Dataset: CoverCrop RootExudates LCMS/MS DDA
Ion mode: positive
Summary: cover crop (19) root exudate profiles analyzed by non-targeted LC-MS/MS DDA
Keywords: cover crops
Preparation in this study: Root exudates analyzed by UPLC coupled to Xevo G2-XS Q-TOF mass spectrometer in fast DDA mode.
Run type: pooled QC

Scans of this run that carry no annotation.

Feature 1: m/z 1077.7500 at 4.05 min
m/z (Th), RelativeIntensity
261.0807, 4
323.0829, 3
507.0988, 4
734.9446, 4
765.8030, 3
782.2027, 3
787.3425, 3
820.1621, 3
825.1804, 5
834.2803, 3
870.3641, 3
927.5403, 3
940.4303, 3
969.7288, 3
1007.8922, 3
1028.9949, 4
1031.2590, 3
1031.2957, 3
1032.0880, 7
1059.5034, 3
1060.8638, 7
1068.2769, 3
1068.7694, 6
1070.2582, 4
1074.1085, 3
1074.4341, 4
1075.0903, 6
1077.7651, 100

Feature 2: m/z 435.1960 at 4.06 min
m/z (Th), RelativeIntensity
112.1145, 35
126.0603, 61
167.1204, 35
182.0265, 34
183.9431, 41
192.9708, 40
207.0676, 71
208.1410, 33
211.1125, 40
222.0934, 39
244.1565, 34
255.0647, 35
286.1921, 37
289.0540, 33
309.1867, 51
309.8338, 50
348.1789, 50
358.1828, 34
371.1093, 50
373.2182, 42
377.1893, 43
387.2050, 60
389.0826, 46
397.6860, 63
400.2045, 100
413.3575, 47
417.1654, 42
417.2124, 33

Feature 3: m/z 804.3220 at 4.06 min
m/z (Th), RelativeIntensity
112.1144, 3
171.1503, 3
178.1273, 3
214.1053, 3
214.1541, 18
215.1559, 3
230.0682, 3
232.0559, 2
232.1602, 12
273.1025, 3
364.2182, 3
415.1487, 2
490.1695, 3
559.6147, 3
610.5031, 3
675.3153, 3
710.7147, 3
748.7428, 4
750.3237, 3
759.2178, 2
761.4681, 3
768.4150, 3
786.3215, 56
787.1948, 3
787.3104, 24
793.9772, 3
796.3213, 5
804.3311, 100

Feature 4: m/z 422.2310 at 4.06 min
m/z (Th), RelativeIntensity
111.0826, 69
140.0657, 81
149.0174, 74
153.0944, 72
192.1408, 66
197.0529, 74
212.0432, 64
215.1204, 91
217.0687, 72
221.0742, 81
223.1168, 67
225.1136, 57
227.0415, 74
247.0236, 59
260.1124, 52
262.0543, 71
275.0977, 83
291.1875, 57
294.2313, 57
295.2038, 74
309.0223, 57
336.0842, 100
352.2037, 100
362.1575, 52
365.0895, 50
378.2218, 69
391.2351, 67
405.2365, 83

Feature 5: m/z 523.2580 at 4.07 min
m/z (Th), RelativeIntensity
112.1122, 9
116.0760, 10
139.0511, 8
166.0892, 8
178.0912, 14
194.1094, 9
196.1344, 12
211.1497, 10
214.1480, 12
267.1022, 12
351.1873, 19
351.3411, 8
360.1852, 8
369.0039, 12
369.2205, 9
392.1775, 19
398.1256, 11
415.1217, 8
419.1922, 26
423.2291, 8
427.6996, 17
443.2580, 9
467.2058, 11
483.9343, 9
505.2320, 16
506.2185, 8
506.2628, 12
523.2560, 100

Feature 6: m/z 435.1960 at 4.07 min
m/z (Th), RelativeIntensity
94.0622, 29
121.0676, 32
134.0589, 31
157.1152, 37
164.1210, 47
185.0863, 37
187.0249, 50
191.1174, 33
203.0638, 32
213.0501, 50
213.0908, 71
222.1949, 100
244.1652, 42
262.1595, 33
264.1204, 39
291.1811, 43
292.2298, 33
306.1082, 36
311.1399, 39
315.1829, 30
319.1422, 35
350.2891, 79
355.1425, 37
375.3571, 46
377.1771, 59
378.2003, 39
387.2148, 33
406.1277, 32

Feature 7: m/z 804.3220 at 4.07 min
m/z (Th), RelativeIntensity
140.0730, 3
177.0555, 8
204.0885, 4
214.1445, 9
214.1577, 8
232.1500, 8
233.1616, 6
258.1480, 4
364.1954, 4
367.1124, 6
451.2231, 2
493.1445, 2
543.1573, 2
620.2026, 3
621.1025, 3
628.1942, 2
687.3273, 3
697.1452, 7
712.5400, 3
743.2915, 3
770.2704, 2
786.3148, 42
786.3564, 3
787.3080, 3
787.3281, 11
788.0488, 4
788.3206, 4
804.3307, 100

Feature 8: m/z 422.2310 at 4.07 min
m/z (Th), RelativeIntensity
131.0467, 64
143.0885, 55
149.0268, 48
158.0816, 56
158.1477, 38
170.0739, 35
193.0189, 60
205.0608, 45
274.1833, 53
294.2115, 61
296.0783, 61
301.1389, 38
303.1917, 43
316.1415, 39
324.2506, 40
329.9887, 38
340.1861, 49
341.0487, 68
364.2101, 42
365.1793, 91
381.1804, 61
387.1378, 57
404.1330, 45
404.2094, 71
405.2457, 64
406.2690, 100
407.1343, 77
414.7479, 39

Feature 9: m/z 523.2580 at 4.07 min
m/z (Th), RelativeIntensity
105.0760, 25
107.0548, 8
133.0689, 24
146.0671, 13
172.0762, 9
184.0706, 17
200.1064, 14
230.0880, 13
232.1309, 13
248.0440, 17
259.1232, 19
293.1207, 9
302.2191, 9
310.1466, 16
339.0467, 10
346.1491, 12
348.2052, 20
349.1777, 10
367.1421, 9
388.1516, 20
392.9919, 11
403.0796, 9
418.8872, 9
466.2367, 13
504.2505, 11
506.3848, 16
520.4799, 9
523.2614, 100

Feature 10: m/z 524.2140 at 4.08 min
m/z (Th), RelativeIntensity
81.0409, 47
86.0994, 35
147.0468, 49
184.1440, 100
196.1348, 36
201.1295, 30
204.9776, 59
214.0991, 58
268.1661, 27
292.0966, 44
309.0868, 28
324.0939, 32
329.0483, 33
352.0656, 27
352.2304, 27
366.1115, 58
441.0993, 27
442.1394, 32
445.2037, 55
453.5048, 31
461.5116, 27
462.1963, 36
463.1885, 28
463.2189, 85
501.3649, 28
507.2798, 48
508.2097, 32
515.2042, 31

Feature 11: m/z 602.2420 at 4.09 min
m/z (Th), RelativeIntensity
112.1127, 11
132.0656, 9
177.0541, 100
196.1344, 8
196.1443, 8
214.1256, 12
214.1401, 9
217.1532, 9
232.1590, 27
279.0982, 8
283.0605, 7
288.1774, 7
304.6802, 24
308.1131, 14
354.0853, 8
357.1399, 8
371.2173, 10
380.0836, 7
390.1837, 9
417.1574, 9
418.1770, 9
450.7498, 13
481.1951, 7
491.2353, 15
520.1844, 9
556.1641, 12
562.6705, 8
584.2524, 16

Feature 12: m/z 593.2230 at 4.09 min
m/z (Th), RelativeIntensity
177.0225, 25
186.1272, 18
230.1141, 21
232.1496, 30
246.0850, 18
282.1759, 23
286.8984, 24
300.1602, 25
303.1788, 24
321.1734, 18
321.1913, 100
347.0655, 23
365.1627, 21
376.2128, 25
380.2441, 24
381.2006, 34
402.2431, 18
409.1640, 76
443.1862, 20
461.1688, 21
462.2112, 36
500.1772, 20
534.2372, 38
547.4151, 19
556.2635, 29
576.2133, 27
576.3332, 42
586.1995, 69

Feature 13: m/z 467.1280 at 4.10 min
m/z (Th), RelativeIntensity
96.0434, 14
114.1087, 12
143.0694, 12
197.9420, 14
210.1602, 20
226.1434, 17
236.0974, 15
247.0595, 30
259.0325, 15
261.0970, 61
270.1214, 15
286.1866, 15
288.0980, 13
305.1123, 20
311.0914, 100
311.1016, 33
312.0949, 42
315.9460, 13
317.2041, 18
319.1707, 13
331.7206, 13
388.6945, 13
407.1694, 17
423.1947, 13
449.1746, 15
450.2162, 66
450.2291, 29
450.3254, 17

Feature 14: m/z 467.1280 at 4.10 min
m/z (Th), RelativeIntensity
112.1169, 16
114.1017, 17
144.0749, 15
178.0861, 22
179.1272, 17
184.0664, 16
185.0487, 16
208.1125, 27
244.9799, 32
248.1100, 22
252.1576, 52
261.0929, 39
261.1093, 43
265.0789, 32
277.1013, 21
294.1680, 32
298.1146, 18
301.1017, 22
311.0846, 49
311.0977, 100
312.1085, 22
337.0622, 16
382.6642, 17
391.1241, 18
409.1100, 32
438.2644, 36
450.1145, 17
450.2065, 43

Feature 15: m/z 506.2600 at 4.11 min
m/z (Th), RelativeIntensity
112.1136, 45
128.0973, 32
139.1150, 31
152.0759, 26
167.1066, 26
184.0807, 82
188.0441, 51
207.0654, 41
208.0860, 61
214.1376, 27
243.1194, 37
251.9874, 41
270.0848, 97
283.0635, 39
321.1834, 36
334.1086, 27
343.1336, 49
375.2496, 37
394.7565, 31
407.2975, 100
407.3117, 58
416.1600, 38
424.1675, 33
461.0611, 37
463.2437, 34
480.3072, 30
489.1873, 32
498.7524, 42

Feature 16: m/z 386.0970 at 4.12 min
m/z (Th), RelativeIntensity
121.0714, 34
127.0787, 11
139.0135, 5
139.0765, 7
145.0287, 15
157.0735, 5
157.0860, 16
160.0764, 11
162.0303, 8
165.0990, 7
174.0818, 8
178.1195, 6
179.0443, 6
181.0095, 5
183.0568, 8
190.0373, 22
203.0371, 100
204.0363, 7
205.0534, 22
213.0688, 8
252.0183, 7
258.1918, 9
259.0769, 11
268.0798, 7
288.1869, 9
293.0706, 5
304.1159, 7
323.1001, 8

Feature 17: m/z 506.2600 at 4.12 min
m/z (Th), RelativeIntensity
112.1170, 22
120.0875, 40
132.0707, 41
175.0369, 42
184.0688, 25
195.0316, 22
199.0574, 20
207.0636, 100
225.1670, 22
256.0870, 24
285.1600, 21
338.0787, 68
345.0854, 25
350.0777, 25
357.1389, 24
393.2897, 59
407.3009, 56
409.2438, 30
425.0822, 23
426.1064, 33
432.1925, 30
449.1940, 23
453.3372, 31
463.2101, 28
471.2321, 22
479.3192, 22
488.2600, 21
488.2845, 31

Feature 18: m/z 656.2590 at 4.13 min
m/z (Th), RelativeIntensity
108.0555, 12
112.1197, 36
147.0467, 41
179.0838, 12
213.0916, 18
274.0549, 16
359.9600, 12
360.1856, 24
378.1861, 22
394.1411, 14
411.2185, 22
423.1085, 14
424.1678, 19
426.3042, 24
434.1556, 14
443.2366, 16
458.1344, 12
496.1322, 12
576.6914, 24
598.6502, 12
620.3709, 18
630.2404, 20
638.2323, 18
638.2783, 100
639.1123, 12
639.3248, 18
649.2034, 17
649.6611, 12

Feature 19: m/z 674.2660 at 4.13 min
m/z (Th), RelativeIntensity
87.0953, 16
131.0430, 19
170.1195, 21
214.1315, 16
232.1528, 58
357.1912, 44
361.1038, 16
403.1516, 19
476.2078, 16
482.3103, 19
485.2088, 16
493.3234, 16
496.8578, 16
523.7023, 23
525.6932, 24
533.2139, 17
545.7003, 22
546.0849, 34
559.1428, 22
620.2539, 30
625.3102, 45
626.2398, 17
629.6082, 17
635.6459, 19
638.2491, 24
638.2727, 64
656.2676, 100
657.2773, 50

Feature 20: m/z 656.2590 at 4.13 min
m/z (Th), RelativeIntensity
112.1124, 48
124.1096, 31
178.1190, 53
200.1807, 31
208.0670, 31
219.0467, 35
223.0995, 78
232.1574, 49
251.8998, 70
278.1060, 32
319.1608, 41
332.2284, 31
335.0597, 31
337.0957, 31
342.1777, 62
385.1336, 37
386.0466, 51
408.2865, 35
527.2459, 35
539.2004, 35
567.2387, 35
571.0343, 44
593.2007, 49
638.1892, 42
638.2699, 100
638.3001, 72
639.2643, 47
639.3611, 41

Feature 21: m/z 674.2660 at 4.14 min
m/z (Th), RelativeIntensity
142.1275, 61
146.0794, 38
147.0459, 23
179.1227, 29
254.1563, 22
397.0942, 22
401.2351, 34
412.2061, 22
442.2397, 26
443.1373, 24
456.2014, 22
488.3259, 23
527.2615, 42
538.5448, 48
547.5070, 31
556.0661, 34
563.3689, 22
581.2951, 24
600.2726, 37
613.2425, 41
627.2262, 27
656.2056, 23
656.2655, 71
656.2869, 25
656.3162, 25
657.2141, 22
657.2902, 89
674.2596, 100

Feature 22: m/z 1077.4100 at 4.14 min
m/z (Th), RelativeIntensity
251.1012, 8
658.0831, 6
685.1136, 7
688.9942, 8
715.9120, 7
778.3510, 15
783.1777, 7
834.3223, 13
853.9461, 19
892.1489, 6
920.2267, 7
928.2936, 13
935.0470, 5
1004.7394, 6
1025.1039, 23
1029.0757, 6
1031.2314, 8
1031.4109, 11
1031.8625, 7
1034.6727, 7
1042.3751, 7
1058.4462, 15
1059.4166, 5
1061.3500, 6
1061.4115, 8
1066.9121, 6
1069.7130, 10
1077.4214, 100

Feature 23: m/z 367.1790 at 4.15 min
m/z (Th), RelativeIntensity
95.0578, 13
128.0033, 19
164.1116, 33
167.0782, 18
193.0890, 18
199.0430, 13
201.0868, 13
203.0688, 13
209.1162, 16
222.0999, 20
228.1488, 14
229.2067, 38
233.0745, 37
233.1228, 20
239.0846, 14
240.1123, 21
243.0469, 13
254.0065, 30
268.1046, 14
276.0406, 15
276.1219, 25
277.0868, 13
285.0949, 14
286.1077, 100
292.1017, 24
292.1177, 14
319.1202, 21
326.9632, 16

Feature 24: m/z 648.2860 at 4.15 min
m/z (Th), RelativeIntensity
132.0656, 39
139.0386, 38
150.0935, 38
214.1481, 61
282.1084, 41
299.2052, 43
301.1126, 46
311.1304, 35
316.1325, 36
354.1109, 41
399.0961, 53
416.0802, 39
481.7137, 51
491.2301, 38
515.2505, 35
515.2690, 60
531.2068, 43
566.6970, 40
585.1938, 36
587.2424, 44
596.1509, 49
604.2256, 100
605.3033, 55
613.2144, 41
627.9611, 36
630.2903, 41
630.3250, 50
631.2507, 71

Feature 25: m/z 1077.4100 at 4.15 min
m/z (Th), RelativeIntensity
127.0789, 15
421.7131, 20
513.1292, 14
567.3338, 24
637.1916, 13
690.2833, 15
746.6197, 22
801.4203, 18
838.7266, 14
878.2223, 23
905.4960, 15
915.3166, 15
933.9037, 20
939.1929, 17
966.7443, 19
971.3265, 17
1020.2740, 17
1031.4236, 23
1046.0853, 19
1058.7834, 65
1059.1014, 21
1066.1190, 23
1067.6042, 20
1069.4285, 30
1072.7552, 51
1074.5889, 15
1075.0688, 15
1077.4066, 100

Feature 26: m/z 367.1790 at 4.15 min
m/z (Th), RelativeIntensity
107.0639, 28
118.0598, 14
121.0714, 15
124.0774, 17
131.0857, 21
141.0098, 19
149.1347, 17
157.1097, 15
161.0721, 17
189.1257, 26
193.0871, 16
196.0442, 16
208.1412, 26
226.1270, 17
239.2699, 20
245.0518, 16
252.0857, 22
261.8631, 13
268.0973, 44
278.1521, 16
286.0988, 33
286.1108, 53
286.1215, 20
310.1220, 15
321.0888, 27
322.0964, 13
350.1736, 27
367.1794, 100

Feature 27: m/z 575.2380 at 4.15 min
m/z (Th), RelativeIntensity
139.0415, 49
152.0994, 44
219.0505, 42
220.1620, 44
263.1335, 63
286.1711, 47
291.0840, 47
308.1190, 51
314.1049, 100
323.0895, 92
338.1717, 68
357.1530, 46
368.0688, 47
416.2039, 63
429.1452, 54
438.2234, 56
515.2125, 46
539.1744, 78
540.8956, 44
541.1850, 61
548.6736, 44
554.2258, 85
557.1363, 51
557.2754, 78
558.2546, 53
558.2953, 58
559.2250, 46
564.2138, 81

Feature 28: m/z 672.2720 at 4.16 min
m/z (Th), RelativeIntensity
81.0388, 10
177.0551, 9
183.0862, 7
206.9851, 23
214.1425, 59
215.1411, 7
232.1518, 36
232.1628, 25
270.0985, 6
275.0693, 5
280.9842, 5
309.1069, 6
364.1952, 15
373.1071, 10
442.1789, 7
506.2209, 15
511.3198, 6
539.2040, 6
540.2874, 7
549.4635, 12
611.2349, 11
618.2414, 5
654.1856, 7
654.2761, 100
655.2756, 28
655.3044, 12
662.7794, 5
672.2794, 47

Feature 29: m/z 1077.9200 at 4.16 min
m/z (Th), RelativeIntensity
251.0975, 3
862.1748, 2
896.9595, 2
913.5910, 2
1001.2106, 3
1006.7206, 3
1028.5840, 3
1047.8379, 2
1051.5695, 6
1058.4646, 15
1058.5758, 2
1059.1061, 3
1060.8008, 3
1061.4371, 2
1064.3975, 2
1067.1227, 3
1068.9296, 2
1070.7316, 3
1072.7577, 2
1073.1106, 3
1074.4574, 4
1074.6127, 2
1074.7870, 3
1074.9012, 2
1074.9382, 3
1075.0648, 6
1076.2361, 4
1077.9280, 100

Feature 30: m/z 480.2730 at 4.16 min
m/z (Th), RelativeIntensity
72.0828, 38
118.0845, 25
123.0816, 32
139.0780, 37
161.0643, 43
164.0664, 37
175.9905, 30
226.1603, 32
256.2067, 33
280.1374, 37
280.1614, 25
291.2020, 41
301.0978, 32
320.2609, 27
325.1881, 30
326.1227, 36
329.1288, 27
347.0448, 37
408.2772, 25
409.1607, 29
421.2311, 42
423.0980, 28
434.1761, 28
449.1827, 32
462.2186, 100
462.2586, 26
462.2964, 38
463.1356, 38
